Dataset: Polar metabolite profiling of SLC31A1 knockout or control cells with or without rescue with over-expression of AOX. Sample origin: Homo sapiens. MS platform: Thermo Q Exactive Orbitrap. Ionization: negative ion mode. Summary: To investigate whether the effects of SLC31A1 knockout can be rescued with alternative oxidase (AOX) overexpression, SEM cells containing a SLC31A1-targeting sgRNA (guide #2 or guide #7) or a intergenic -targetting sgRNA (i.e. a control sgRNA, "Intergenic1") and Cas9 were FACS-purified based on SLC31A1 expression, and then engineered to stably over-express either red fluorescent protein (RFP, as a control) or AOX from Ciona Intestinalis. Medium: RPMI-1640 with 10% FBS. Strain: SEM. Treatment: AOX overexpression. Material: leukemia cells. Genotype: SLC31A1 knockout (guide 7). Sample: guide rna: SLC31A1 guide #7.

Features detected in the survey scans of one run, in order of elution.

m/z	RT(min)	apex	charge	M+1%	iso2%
275.973	6.42	6.6e5	-	-	-
394.762	6.45	1.3e6	-	-	-
395.927	6.47	7.1e5	-	-	-
584.978	6.47	3.2e5	-	-	-
395.176	6.47	1.6e6	-	-	-
154.996	6.47	8.9e5	-	-	-
258.093	6.47	7.4e5	-	-	-
201.021	6.47	4.3e5	-	-	-
154.048	6.47	3.0e5	-	-	-
277.992	6.50	9.8e5	-	-	-
395.995	6.50	8.3e5	-	-	-
214.987	6.50	5.1e5	-	-	-
813.928	6.50	4.0e5	-	-	-
594.979	6.50	2.9e5	-	-	-
394.882	6.52	9.2e5	-	-	-
261.226	6.52	1.8e5	-	-	-
153.993	6.52	1.3e6	-	-	-
167.988	6.52	4.3e5	-	-	-
394.746	6.55	6.9e5	-	-	-
88.107	6.55	4.3e5	-	-	-
229.016	6.55	3.9e5	-	-	-
257.946	6.57	3.4e5	-	-	-
257.873	6.57	6.3e5	-	-	-
122.025	6.60	5.3e5	-	-	-
307.129	6.60	2.8e5	-	-	-
394.750	6.62	1.1e6	-	-	-
416.947	6.62	8.8e5	-	-	-
94.996	6.62	4.6e5	-	-	-
156.001	6.62	3.8e5	-	-	-
157.124	6.62	3.5e5	-	-	-
257.867	6.62	3.1e5	-	-	-
396.022	6.64	6.1e5	-	-	-
335.017	6.64	3.8e5	-	-	-
395.081	6.64	3.3e5	-	-	-
99.009	6.65	1.3e6	-	-	-
154.996	6.65	4.7e5	-	-	-
395.942	6.67	6.5e5	-	-	-
257.873	6.67	3.8e5	-	-	-
105.019	6.67	3.3e5	-	-	-
243.990	6.67	2.8e5	-	-	-
136.041	6.67	2.8e5	-	-	-
76.748	6.67	2.0e5	-	-	-
812.925	6.70	1.5e6	-	-	-
154.985	6.70	8.6e5	-	-	-
305.970	6.70	2.2e5	-	-	-
395.051	6.72	4.7e5	-	-	-
396.909	6.72	2.9e5	-	-	-
814.923	6.72	3.2e5	-	-	-
378.970	6.74	1.4e5	-	-	-
395.192	6.77	3.5e5	-	-	-
229.976	6.77	1.2e5	-	-	-
395.995	6.77	5.4e5	-	-	-
813.927	6.77	5.1e5	-	-	-
307.004	6.77	4.6e5	-	-	-
217.021	6.77	3.7e5	-	-	-
286.920	6.77	3.1e5	-	-	-
88.106	6.77	2.2e5	-	-	-
156.996	6.80	1.9e5	-	-	-
288.918	6.80	1.4e5	-	-	-
121.030	6.82	8.7e5	-	-	-
201.026	6.82	5.1e5	-	-	-
256.047	6.82	3.9e5	-	-	-
123.009	6.82	2.6e5	-	-	-
137.105	6.82	2.2e5	-	-	-
248.078	6.82	1.3e5	-	-	-
166.015	6.84	2.3e5	-	-	-
316.040	6.84	2.0e5	-	-	-
99.009	6.87	1.7e6	-	-	-
333.047	6.87	1.6e6	-	-	-
142.015	6.87	1.3e6	-	-	-
291.053	6.87	6.7e5	-	-	-
760.970	6.87	6.5e5	1	22	-
377.073	6.87	4.2e5	-	-	-
217.053	6.87	3.9e5	-	-	-
235.046	6.87	3.7e5	-	-	-
258.062	6.87	2.7e5	-	-	-
290.057	6.87	2.6e5	-	-	-
291.036	6.87	2.5e5	-	-	-
248.974	6.87	2.4e5	-	-	-
277.009	6.87	2.4e5	-	-	-
313.057	6.87	2.3e5	-	-	-
336.066	6.87	2.2e5	-	-	-
337.042	6.87	1.8e5	-	-	-
301.057	6.87	1.8e5	-	-	-
137.025	6.87	1.7e5	-	-	-
340.992	6.87	1.5e5	-	-	-
280.104	6.87	1.4e5	-	-	-
247.063	6.89	1.0e6	-	-	-
247.027	6.89	3.8e5	-	-	-
246.067	6.89	2.9e5	-	-	-
669.048	6.89	2.6e5	1	43	-
657.037	6.89	1.8e5	-	-	-
288.975	6.89	1.6e5	-	-	-
315.072	6.89	1.1e5	-	-	-
556.983	6.89	9.7e4	-	-	-
689.028	6.89	9.1e4	-	-	-
586.994	6.89	1.6e6	1	36	11
321.002	6.89	1.5e6	-	-	-
335.063	6.89	1.4e6	-	-	-
165.997	6.89	1.1e6	-	-	-
163.061	6.89	1.0e6	-	-	-
151.052	6.89	8.1e5	-	-	-
159.011	6.89	6.1e5	-	-	-
363.038	6.89	5.9e5	-	-	-
116.035	6.89	5.6e5	-	-	-
202.041	6.89	4.2e5	-	-	-
203.020	6.89	3.0e5	-	-	-
273.062	6.89	2.6e5	-	-	-
237.062	6.89	2.5e5	-	-	-
139.999	6.89	2.5e5	-	-	-
271.057	6.89	2.4e5	-	-	-
307.067	6.89	2.4e5	-	-	-
103.040	6.89	2.2e5	-	-	-
133.041	6.89	2.1e5	-	-	-
452.042	6.89	1.8e5	-	-	-
122.007	6.89	1.7e5	-	-	-
147.049	6.89	1.7e5	-	-	-
154.070	6.89	1.7e5	-	-	-
185.009	6.89	1.5e5	-	-	-
199.073	6.89	1.4e5	-	-	-
144.002	6.89	1.3e5	-	-	-
276.073	6.89	1.2e5	-	-	-
125.002	6.89	1.2e5	-	-	-
399.963	6.89	1.1e5	-	-	-
389.014	6.89	8.6e4	-	-	-
275.088	6.89	8.4e4	-	-	-
417.069	6.91	2.2e5	1	39	-
379.978	6.91	2.0e5	-	-	-
594.976	6.91	1.6e5	-	-	-
250.065	6.91	1.5e5	-	-	-
207.051	6.92	8.4e5	-	-	-
112.988	6.92	7.3e5	-	-	-
123.056	6.92	5.6e5	-	-	-
183.078	6.92	3.4e5	-	-	-
152.083	6.92	3.4e5	-	-	-
169.014	6.92	3.2e5	-	-	-
126.905	6.92	3.2e5	-	-	-
169.062	6.92	3.2e5	-	-	-
291.009	6.92	2.5e5	-	-	-
205.036	6.92	2.5e5	-	-	-
518.963	6.92	2.4e5	-	-	-
303.072	6.92	2.0e5	-	-	-
150.068	6.92	2.0e5	-	-	-
156.996	6.92	1.9e5	-	-	-
353.037	6.92	1.6e5	-	-	-
313.105	6.92	1.3e5	-	-	-
433.064	6.92	8.8e4	-	-	-
365.030	6.94	2.3e5	-	-	-
294.994	6.94	1.4e5	-	-	-
116.072	6.94	1.2e6	-	-	-
85.030	6.94	1.2e6	-	-	-
122.086	6.94	1.1e6	-	-	-
120.999	6.94	1.1e6	-	-	-
124.004	6.94	6.2e5	-	-	-
189.041	6.94	5.1e5	-	-	-
109.041	6.94	4.3e5	-	-	-
76.012	6.94	4.2e5	-	-	-
234.034	6.94	3.1e5	-	-	-
289.056	6.94	3.0e5	-	-	-
439.046	6.94	2.8e5	-	-	-
110.025	6.94	2.7e5	-	-	-
126.020	6.94	2.6e5	-	-	-
302.053	6.94	2.4e5	-	-	-
200.998	6.94	2.1e5	-	-	-
320.063	6.94	2.0e5	1	15	-
465.101	6.94	2.0e5	-	-	-
385.089	6.94	2.0e5	-	-	-
174.030	6.94	1.9e5	-	-	-
201.982	6.94	1.8e5	-	-	-
221.067	6.94	1.4e5	-	-	-
157.026	6.94	1.4e5	-	-	-
147.057	6.94	1.4e5	-	-	-
77.013	6.94	1.3e5	-	-	-
139.005	6.94	1.2e5	-	-	-
178.044	6.94	1.1e5	-	-	-
91.249	6.94	9.8e4	-	-	-
436.047	6.94	8.0e4	-	-	-
318.052	6.96	3.3e5	-	-	-
334.050	6.96	1.8e5	-	-	-
386.973	6.96	9.1e4	-	-	-
319.048	6.97	1.5e6	-	-	-
161.009	6.97	1.4e6	-	-	-
390.037	6.97	1.2e6	-	-	-
231.051	6.97	9.4e5	-	-	-
130.023	6.97	9.2e5	-	-	-
275.022	6.97	8.2e5	-	-	-
275.997	6.97	6.9e5	-	-	-
245.030	6.97	3.5e5	-	-	-
201.088	6.97	3.5e5	-	-	-
361.023	6.97	2.7e5	-	-	-
378.989	6.97	2.4e5	-	-	-
128.031	6.97	2.4e5	-	-	-
200.057	6.97	2.3e5	-	-	-
409.044	6.97	2.2e5	-	-	-
274.025	6.97	2.0e5	-	-	-
405.069	6.97	1.9e5	-	-	-
229.083	6.97	1.9e5	-	-	-
290.033	6.97	1.8e5	-	-	-
152.036	6.97	1.7e5	-	-	-
151.026	6.97	1.5e5	-	-	-
246.062	6.97	1.3e5	-	-	-
219.015	6.97	1.3e5	-	-	-
298.003	6.97	1.2e5	-	-	-
296.477	6.97	1.2e5	-	-	-
413.084	6.97	1.1e5	-	-	-
368.982	6.97	1.1e5	-	-	-
381.970	6.97	1.0e5	-	-	-
457.057	6.97	9.9e4	-	-	-
371.062	6.97	9.3e4	-	-	-
334.991	6.97	9.3e4	-	-	-
274.076	6.97	9.0e4	-	-	-
465.070	6.97	9.0e4	-	-	-
244.008	6.97	8.4e4	-	-	-
249.062	6.99	1.3e6	-	-	-
319.068	6.99	6.0e5	-	-	-
315.036	6.99	2.6e5	-	-	-
555.022	6.99	2.5e5	-	-	-
319.988	6.99	2.5e5	-	-	-
557.021	6.99	1.4e5	-	-	-
289.029	6.99	1.3e6	-	-	-
154.015	6.99	1.1e6	-	-	-
287.041	6.99	6.5e5	-	-	-
135.057	6.99	5.8e5	-	-	-
71.014	6.99	5.0e5	-	-	-
152.996	6.99	4.5e5	-	-	-
245.040	6.99	3.4e5	-	-	-
193.024	6.99	3.2e5	-	-	-
304.068	6.99	3.1e5	-	-	-
274.057	6.99	3.1e5	-	-	-
593.960	6.99	2.7e5	-	-	-
143.035	6.99	2.7e5	-	-	-
359.063	6.99	2.2e5	-	-	-
203.056	6.99	2.1e5	-	-	-
199.171	6.99	2.0e5	-	-	-
493.065	6.99	1.9e5	-	-	-
131.024	6.99	1.7e5	-	-	-
406.994	6.99	1.2e5	-	-	-
423.059	6.99	1.0e5	-	-	-
266.060	6.99	9.9e4	-	-	-
89.002	6.99	8.1e4	-	-	-
349.078	7.01	2.2e5	-	-	-
113.024	7.02	5.2e5	-	-	-
182.995	7.02	3.1e5	-	-	-
431.095	7.02	2.8e5	-	-	-
278.013	7.02	2.6e5	-	-	-
199.025	7.02	2.5e5	-	-	-
114.020	7.02	1.7e5	-	-	-
251.078	7.02	1.5e5	-	-	-
155.035	7.02	1.5e5	-	-	-
157.014	7.02	1.4e5	-	-	-
343.068	7.02	1.4e5	-	-	-
433.062	7.02	1.4e5	-	-	-
277.000	7.02	1.1e5	-	-	-
625.065	7.04	8.0e4	-	-	-
303.036	7.04	1.7e6	-	-	-
380.987	7.04	1.2e6	1	21	6
265.057	7.04	1.0e6	-	-	-
275.041	7.04	9.4e5	-	-	-
305.052	7.04	7.4e5	-	-	-
120.070	7.04	6.9e5	-	-	-
322.004	7.04	4.9e5	-	-	-
255.063	7.04	4.7e5	1	15	-
219.051	7.04	3.7e5	-	-	-
275.004	7.04	3.5e5	-	-	-
143.108	7.04	3.2e5	-	-	-
317.052	7.04	2.4e5	-	-	-
213.041	7.04	2.0e5	-	-	-
485.078	7.04	1.8e5	-	-	-
111.020	7.04	1.8e5	-	-	-
153.031	7.04	1.7e5	-	-	-
495.063	7.04	1.6e5	-	-	-
182.046	7.04	1.5e5	-	-	-
231.014	7.04	1.5e5	-	-	-
503.050	7.04	1.4e5	-	-	-
278.060	7.04	1.3e5	-	-	-
241.036	7.04	1.2e5	-	-	-
431.066	7.04	1.1e5	-	-	-
142.051	7.04	1.1e5	-	-	-
477.070	7.04	9.3e4	-	-	-
154.981	7.04	9.1e4	-	-	-
239.020	7.04	8.6e4	-	-	-
273.025	7.04	8.2e4	-	-	-
497.078	7.04	8.1e4	-	-	-
408.048	7.04	8.0e4	-	-	-
360.027	7.04	7.9e4	-	-	-
389.091	7.06	1.5e5	-	-	-
291.072	7.06	1.3e5	-	-	-
463.083	7.06	1.1e5	-	-	-
85.030	7.07	1.1e6	-	-	-
87.009	7.07	9.6e5	-	-	-
217.036	7.07	7.9e5	-	-	-
273.073	7.07	6.3e5	-	-	-
150.002	7.07	4.4e5	-	-	-
167.005	7.07	3.5e5	-	-	-
397.042	7.07	3.3e5	-	-	-
159.030	7.07	3.0e5	-	-	-
197.031	7.07	1.8e5	-	-	-
153.990	7.07	1.7e5	-	-	-
199.991	7.07	1.4e5	-	-	-
170.010	7.07	1.3e5	-	-	-
329.052	7.07	1.2e5	-	-	-
378.971	7.07	9.8e4	-	-	-
447.091	7.07	9.8e4	-	-	-
230.011	7.09	9.5e5	-	-	-
241.021	7.09	4.4e5	-	-	-
183.030	7.09	3.6e5	-	-	-
125.025	7.09	3.1e5	-	-	-
228.997	7.09	2.2e5	-	-	-
73.029	7.09	2.1e5	-	-	-
174.041	7.09	2.1e5	-	-	-
123.015	7.09	1.6e5	-	-	-
285.025	7.09	9.2e4	-	-	-
563.108	7.11	1.5e5	-	-	-
535.143	7.11	9.5e4	-	-	-
232.007	7.11	8.6e4	-	-	-
293.052	7.12	1.7e6	-	-	-
94.981	7.12	1.4e6	-	-	-
201.041	7.12	1.0e6	-	-	-
189.022	7.12	8.1e5	-	-	-
233.048	7.12	8.1e5	1	8	-
460.078	7.12	6.2e5	-	-	-
172.033	7.12	6.2e5	-	-	-
151.061	7.12	4.9e5	-	-	-
263.041	7.12	3.0e5	-	-	-
72.993	7.12	2.9e5	-	-	-
214.036	7.12	2.9e5	-	-	-
98.025	7.12	2.7e5	-	-	-
221.030	7.12	2.3e5	-	-	-
183.988	7.12	2.1e5	-	-	-
188.025	7.12	1.8e5	-	-	-
232.052	7.12	1.6e5	-	-	-
345.064	7.12	1.6e5	-	-	-
225.041	7.12	1.4e5	-	-	-
382.982	7.12	1.3e5	-	-	-
244.055	7.12	1.3e5	-	-	-
425.004	7.12	1.0e5	-	-	-
101.061	7.12	9.5e4	-	-	-
465.070	7.12	8.0e4	-	-	-
269.031	7.12	7.9e4	-	-	-
187.025	7.14	6.2e5	-	-	-
263.066	7.14	6.1e5	-	-	-
368.011	7.14	4.8e5	-	-	-
187.098	7.14	2.1e5	-	-	-
271.046	7.14	1.9e5	-	-	-
96.009	7.14	1.4e5	-	-	-
154.996	7.14	1.4e5	-	-	-
475.070	7.14	1.1e5	-	-	-
423.079	7.14	9.8e4	-	-	-
249.026	7.14	8.5e4	-	-	-
122.025	7.17	4.4e5	-	-	-
287.058	7.17	4.1e5	-	-	-
487.095	7.17	3.1e5	-	-	-
294.055	7.17	1.9e5	-	-	-
118.030	7.17	1.8e5	-	-	-
469.084	7.17	1.5e5	-	-	-
170.046	7.17	1.5e5	-	-	-
352.016	7.17	1.5e5	-	-	-
245.078	7.17	1.3e5	-	-	-
279.073	7.17	1.1e5	-	-	-
156.030	7.17	9.7e4	-	-	-
573.093	7.17	9.5e4	-	-	-
243.051	7.18	9.0e5	-	-	-
453.089	7.18	6.4e5	1	20	-
261.040	7.18	8.3e4	-	-	-
545.113	7.18	8.2e4	-	-	-
218.036	7.19	1.2e6	-	-	-
153.020	7.19	7.8e5	-	-	-
351.012	7.19	6.7e5	-	-	-
304.037	7.19	4.0e5	-	-	-
242.029	7.19	3.4e5	-	-	-
248.078	7.19	2.6e5	-	-	-
125.007	7.19	2.0e5	-	-	-
530.121	7.19	2.0e5	-	-	-
406.044	7.19	1.6e5	-	-	-
393.068	7.19	1.5e5	-	-	-
183.041	7.19	1.3e5	-	-	-
253.003	7.19	1.3e5	-	-	-
216.015	7.19	1.3e5	-	-	-
458.903	7.19	1.2e5	-	-	-
260.054	7.19	1.1e5	-	-	-
162.020	7.19	8.1e4	-	-	-
141.020	7.21	9.6e5	-	-	-
283.265	7.21	2.0e5	-	-	-
140.035	7.21	1.6e5	-	-	-
279.036	7.21	1.3e5	-	-	-
181.070	7.21	1.3e5	-	-	-
237.125	7.21	1.2e5	-	-	-
277.145	7.21	1.1e5	-	-	-
228.052	7.21	8.1e4	-	-	-
345.083	7.23	3.3e5	1	18	-
301.069	7.24	3.1e5	-	-	-
107.024	7.24	2.9e5	-	-	-
119.025	7.24	1.0e5	-	-	-
112.040	7.24	8.2e4	-	-	-
297.047	7.26	2.5e5	-	-	-
471.100	7.26	1.2e5	-	-	-
433.085	7.26	8.3e4	-	-	-
190.094	7.26	1.7e6	-	-	-
375.075	7.26	1.5e6	-	-	-
180.067	7.26	1.4e6	-	-	-
